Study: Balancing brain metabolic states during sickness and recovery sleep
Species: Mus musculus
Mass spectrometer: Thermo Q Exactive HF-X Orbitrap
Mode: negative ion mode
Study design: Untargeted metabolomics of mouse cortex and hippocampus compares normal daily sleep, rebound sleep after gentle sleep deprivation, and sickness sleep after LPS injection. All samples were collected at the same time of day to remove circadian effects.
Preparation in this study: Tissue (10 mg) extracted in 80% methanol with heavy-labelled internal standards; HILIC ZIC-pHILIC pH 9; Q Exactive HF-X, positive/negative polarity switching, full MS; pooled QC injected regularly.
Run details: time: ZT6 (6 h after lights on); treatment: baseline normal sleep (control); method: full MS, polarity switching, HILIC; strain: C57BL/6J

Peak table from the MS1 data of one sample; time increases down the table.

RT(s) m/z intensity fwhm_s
1086 84.009 1.6e6 6
1086 89.024 8.1e5 8
1088 174.974 6.6e5 7
1089 174.975 9.1e5 14
1090 143.108 3.2e6 12
1090 156.942 2.8e5 12
1091 129.092 2.3e6 8
1092 121.029 3.6e6 6
1093 87.045 3.1e6 7
1093 94.990 2.5e6 20
1093 174.943 2.4e5 15
1093 174.998 1.5e5 21
1094 143.108 2.9e6 8
1094 176.961 1.5e6 52
1094 174.961 8.6e5 28
1094 83.025 4.7e5 5
1094 68.014 2.7e5 6
1094 91.030 1.8e5 7
1094 136.051 1.7e5 29
1096 350.903 1.6e5 7
1097 94.991 2.0e6 3
1098 93.034 3.9e6 12
1098 727.796 1.7e5 143
1099 121.029 3.8e6 19
1099 129.092 2.1e6 3
1101 78.959 3.0e6 9
1101 174.952 9.4e5 20
1101 174.969 2.3e5 9
1102 87.045 3.2e6 9
1102 94.990 2.3e6 8
1103 93.034 3.7e6 5
1103 219.175 2.5e6 15
1103 166.994 1.1e6 28
1103 902.759 2.4e5 33
1105 129.092 2.5e6 15
1105 790.832 3.2e5 127
1105 350.908 3.0e5 29
1106 157.123 3.9e6 12
1106 80.965 1.5e5 7
1108 93.034 3.6e6 5
1108 372.890 4.2e5 161
1109 87.045 3.2e6 19
1109 73.029 1.9e6 14
1110 96.969 1.3e6 18
1111 174.999 1.4e5 25
1111 350.937 1.3e5 16
1112 157.123 4.0e6 10
1112 93.034 3.9e6 8
1112 89.024 9.2e5 16
1114 121.029 3.9e6 7
1114 143.108 3.3e6 19
1114 166.994 1.1e6 56
1114 116.964 2.5e5 112
1115 78.959 2.8e6 8
1115 94.993 6.8e5 23
1115 174.964 2.9e5 6
1115 350.904 1.4e5 9
1117 714.824 1.6e5 20
1118 174.961 8.2e5 23
1118 156.950 2.3e5 23
1119 73.029 1.9e6 7
1119 80.965 1.6e5 18
1121 174.976 5.0e5 7
1123 216.925 9.6e5 39
1123 174.974 6.2e5 19
1124 219.175 2.8e6 9
1124 78.959 2.7e6 8
1124 94.993 6.9e5 12
1125 94.981 3.8e6 6
1125 174.975 8.9e5 37
1127 73.029 2.0e6 6
1128 171.139 1.4e6 11
1128 549.848 1.4e5 7
1128 80.965 1.3e5 6
1129 216.925 1.0e6 15
1130 156.943 2.7e5 25
1130 156.962 2.6e5 18
1130 113.036 1.4e5 49
1132 129.092 2.5e6 24
1132 73.029 1.9e6 5
1132 128.035 7.7e5 61
1132 68.014 2.2e5 11
1133 78.959 2.9e6 15
1134 94.990 2.0e6 6
1134 174.952 1.0e6 19
1134 174.953 8.7e5 14
1134 550.843 6.2e5 97
1134 350.909 2.8e5 39
1134 350.910 2.7e5 11
1134 450.882 1.4e5 23
1136 174.976 5.4e5 9
1136 174.964 2.5e5 8
1136 91.030 1.5e5 12
1137 94.990 2.0e6 7
1137 374.878 1.9e6 104
1137 234.936 1.5e6 136
1137 115.040 9.1e5 55
1137 174.961 8.0e5 11
1137 174.938 7.8e5 9
1138 171.139 1.4e6 9
1138 96.969 1.3e6 30
1138 93.001 8.6e5 41
1139 73.029 2.0e6 8
1139 89.024 1.1e6 15
1139 174.962 3.2e5 9
1141 94.993 9.2e5 12
1141 156.950 1.4e5 14
1142 572.825 1.6e5 31
1143 392.877 1.6e6 164
1146 121.029 4.0e6 11
1146 94.993 9.9e5 16
1146 94.990 8.1e5 17
1146 199.170 6.4e5 5
1146 136.051 1.9e5 24
1146 256.918 1.5e5 17
1147 196.939 3.0e6 43
1147 73.029 1.9e6 10
1147 171.139 1.3e6 3
1147 109.041 6.5e5 24
1147 96.960 5.5e5 11
1147 106.041 5.3e5 14
1147 83.025 3.9e5 41
1147 312.913 2.9e5 20
1147 125.035 2.0e5 40
1147 396.860 1.9e5 25
1147 122.036 1.9e5 15
1147 91.030 1.4e5 10
1149 148.052 1.5e5 28
1149 434.833 1.4e5 18
1150 235.923 1.7e5 18
1151 394.884 4.1e5 18
1153 294.890 3.3e5 16
1154 265.148 3.0e6 10
1154 325.184 1.1e6 10
1154 311.169 1.1e6 10
1154 339.200 6.1e5 9
1154 297.153 4.2e5 11
1154 250.948 2.6e5 18
1154 172.970 2.5e5 21
1154 414.859 2.5e5 19
1154 236.931 1.7e5 17
1155 252.934 1.7e6 18
1155 312.901 3.4e5 16
1155 256.905 2.6e5 15
1155 239.060 2.2e5 13
1155 274.916 2.0e5 22
1155 218.921 1.9e5 18
1155 174.953 1.8e5 11
1155 144.975 1.7e5 39
1155 408.026 1.5e5 23
1157 234.923 3.5e6 19
1157 112.986 6.4e5 16
1157 330.911 5.2e5 18
1157 235.121 4.5e5 7
1157 390.890 2.8e5 18
1157 328.925 2.3e5 29
1157 293.179 2.0e5 11
1157 386.044 1.7e5 57
1157 221.155 1.6e5 9
1158 170.997 5.0e5 40
1158 264.160 4.7e5 11
1158 234.150 2.2e5 7
1158 111.000 1.5e5 6
1158 90.010 1.4e5 6
1161 93.035 3.9e6 15
1161 129.092 2.5e6 16
1161 205.160 7.9e5 10
1161 233.191 3.6e5 9
1161 107.934 2.9e5 17
1161 356.908 2.2e5 29
1161 114.936 2.2e5 20
1162 248.973 1.2e6 9
1162 105.936 5.8e5 24
1162 123.902 1.7e5 32
1162 133.066 1.4e5 10
1163 94.993 3.9e5 13
1166 172.958 7.3e5 32
1166 174.947 2.3e5 38
1167 390.300 1.5e5 18
1169 129.092 2.5e6 7
1170 351.311 4.7e5 37
1171 78.959 6.4e5 14
1171 194.906 2.9e5 51
1173 143.108 3.4e6 48
1173 96.970 1.4e6 32
1173 141.011 4.1e5 10
1174 89.024 1.0e6 31
1177 78.959 5.7e5 6
1178 93.034 4.1e6 7
1178 129.092 2.6e6 7
1178 73.029 2.2e6 30
1178 112.985 7.0e5 6
1181 121.029 3.9e6 8
1181 138.020 3.5e6 6
1181 105.970 3.6e5 142
1182 199.170 8.4e5 41
1183 73.029 2.1e6 9
1183 233.872 3.0e5 42
1185 135.945 2.0e6 30
1186 87.045 3.2e6 7
1186 123.980 2.3e5 97
1188 128.035 1.2e6 37
1189 106.041 8.3e5 5
1189 107.036 1.5e5 5
1190 114.936 2.1e5 62
1191 73.029 2.1e6 15
1192 152.035 5.1e5 23
1193 122.996 1.7e5 92
1195 87.045 3.5e6 10
1195 76.970 3.7e5 54
1195 184.938 1.6e5 91
1197 87.045 3.3e6 6
1200 93.034 3.9e6 6
1203 128.035 1.2e6 144
1203 112.985 7.1e5 24
1205 129.092 2.7e6 44
1206 106.041 9.2e5 8
1207 166.994 9.8e5 20
1208 138.020 3.8e6 37
1212 87.045 3.5e6 14
1212 112.985 7.5e5 5
1215 143.108 3.6e6 39
1215 152.035 5.5e5 8
1223 166.994 9.0e5 7
1227 87.045 3.6e6 6
1227 84.009 1.2e6 9
1227 238.870 1.4e5 106
1228 96.970 1.3e6 51
1228 240.871 1.9e5 113
1230 106.041 1.9e6 7
1231 87.045 3.6e6 3
1235 121.029 4.0e6 7
1235 138.019 3.4e6 7
1237 174.956 2.2e5 5
1238 85.029 5.8e5 39
1244 106.041 1.9e6 14
1245 209.002 1.6e5 61
1246 138.020 3.9e6 16
1246 87.045 3.7e6 21
1246 143.108 3.7e6 33
1246 129.092 2.8e6 43
1246 171.139 1.8e6 131
1246 84.009 1.2e6 25
1246 166.994 1.0e6 28
1246 152.035 5.5e5 43
1246 174.957 1.9e5 23
1246 419.011 1.4e5 98
1249 106.041 4.0e6 5
1249 83.025 8.4e5 9
1249 91.030 5.0e5 7
1249 107.036 4.9e5 7
1249 132.057 4.1e5 5
1249 82.041 3.1e5 6
1249 145.052 3.0e5 5
1249 136.051 3.0e5 7
1249 110.036 2.5e5 6
1249 148.052 2.4e5 6
1249 163.062 2.3e5 9
1249 121.052 1.9e5 8
1249 138.067 1.9e5 5
1249 150.067 1.7e5 10
1249 97.041 1.5e5 15
1249 147.068 1.5e5 5
1252 143.108 3.7e6 16
1252 138.020 3.6e6 16
1255 106.041 2.7e6 8
1265 73.029 2.4e6 66
1265 166.994 1.0e6 16
1265 83.025 7.2e5 13
1265 174.957 1.6e5 17
1266 283.264 2.2e6 100
1266 84.009 1.1e6 20
1268 76.970 3.1e5 98
1274 166.994 9.9e5 9
1276 107.036 5.7e5 6
1276 132.057 5.1e5 5
1276 148.052 3.1e5 5
1276 121.052 2.7e5 5
1276 130.041 2.7e5 5
1276 150.067 2.5e5 6
1276 147.067 1.6e5 5
1276 186.078 1.4e5 8
1280 135.945 1.6e6 42
1282 73.029 2.4e6 20
1282 115.040 1.0e6 175
1283 138.020 3.8e6 22
1283 87.045 3.7e6 30
1283 283.264 2.2e6 22
1283 85.029 8.0e5 47
1286 114.936 2.7e5 41
1289 255.233 3.3e6 210
1289 96.970 1.2e6 40
1289 83.025 8.1e5 10
1289 91.030 6.5e5 10
1289 145.052 3.6e5 6
1289 163.062 3.5e5 7
1289 136.051 3.3e5 9
1289 120.057 3.2e5 8
1289 133.052 2.4e5 9
1289 105.046 2.3e5 9
1289 118.041 1.9e5 10
1289 159.068 1.8e5 6
1289 122.036 1.7e5 10
1289 147.068 1.6e5 8
1290 107.036 5.3e5 8
1290 132.057 4.1e5 9
1290 107.044 2.2e5 10
1290 134.036 2.0e5 10
1290 131.036 1.4e5 6
1296 166.994 9.6e5 14
1296 151.040 7.7e5 258
1298 112.985 9.3e5 53
1298 85.029 7.9e5 8
1300 105.046 2.4e5 8
1303 83.025 9.9e5 9
1303 109.041 9.7e5 9
1303 91.030 5.9e5 8
1303 107.036 5.8e5 8
1303 132.057 4.9e5 8
1303 82.041 3.6e5 6
1303 136.051 3.3e5 8
1303 120.057 3.0e5 9
1303 148.051 2.9e5 8
1303 145.052 2.8e5 8
1303 111.056 2.7e5 10
1303 110.036 2.4e5 10
1303 130.041 2.1e5 9
1303 133.052 2.1e5 8
1303 122.036 1.9e5 8
1303 82.030 1.8e5 10
1303 81.046 1.8e5 9
1303 97.041 1.6e5 9
1303 118.041 1.5e5 9
1303 138.067 1.5e5 9
1303 162.067 1.4e5 9
1304 283.264 2.2e6 29
1304 171.139 1.9e6 68
1304 85.029 8.0e5 5
1304 163.062 3.2e5 8
1304 134.036 2.1e5 9
1304 150.067 1.9e5 10
1305 143.108 3.6e6 23
1305 129.092 2.7e6 20
1305 129.056 5.3e5 491
1305 174.957 1.6e5 37
1306 93.035 3.9e6 5
1309 166.994 9.6e5 33
1310 93.001 8.9e5 171
1310 85.029 8.1e5 7
1311 106.041 3.2e6 5
1312 138.020 3.7e6 26
1312 118.041 1.4e5 7
1319 138.020 3.7e6 6
1321 76.970 2.9e5 44
1322 112.985 8.8e5 40
1322 151.040 7.0e5 5
1323 121.052 1.7e5 17
1326 87.045 3.6e6 7
1330 106.041 2.3e6 9
1330 107.036 3.8e5 16
1330 132.057 2.4e5 11
1330 120.057 2.0e5 8
1331 237.124 2.3e6 159
1331 283.264 2.1e6 26
1331 96.970 1.1e6 25
1331 174.957 1.6e5 22
1333 87.045 3.8e6 10
1333 143.108 3.6e6 20
1333 84.009 1.2e6 64
1333 152.035 5.9e5 85
1336 138.020 3.9e6 11
1341 129.092 2.7e6 39
1341 96.970 1.1e6 44
1342 138.020 3.9e6 7
1342 143.108 3.7e6 25
1345 106.041 3.5e6 7
1345 107.036 2.0e6 5
1345 109.041 1.6e6 8
1345 132.057 9.7e5 6
1345 148.052 6.8e5 5
1345 134.036 6.6e5 5
1345 163.062 6.5e5 5
1345 121.052 6.5e5 5
1345 91.030 6.2e5 8
1345 122.036 6.0e5 5
1345 136.051 5.9e5 6
1345 131.036 5.9e5 6
1345 133.052 5.1e5 6
1345 145.052 5.0e5 6
1345 147.068 4.5e5 5
1345 120.057 4.2e5 8
1345 175.062 4.1e5 6
1345 124.051 4.1e5 8
1345 118.041 3.7e5 6
1345 135.068 3.4e5 8
1345 150.067 3.1e5 7
1345 157.052 3.1e5 6
1345 177.078 2.8e5 6
1345 149.047 2.8e5 6
1345 105.046 2.7e5 8
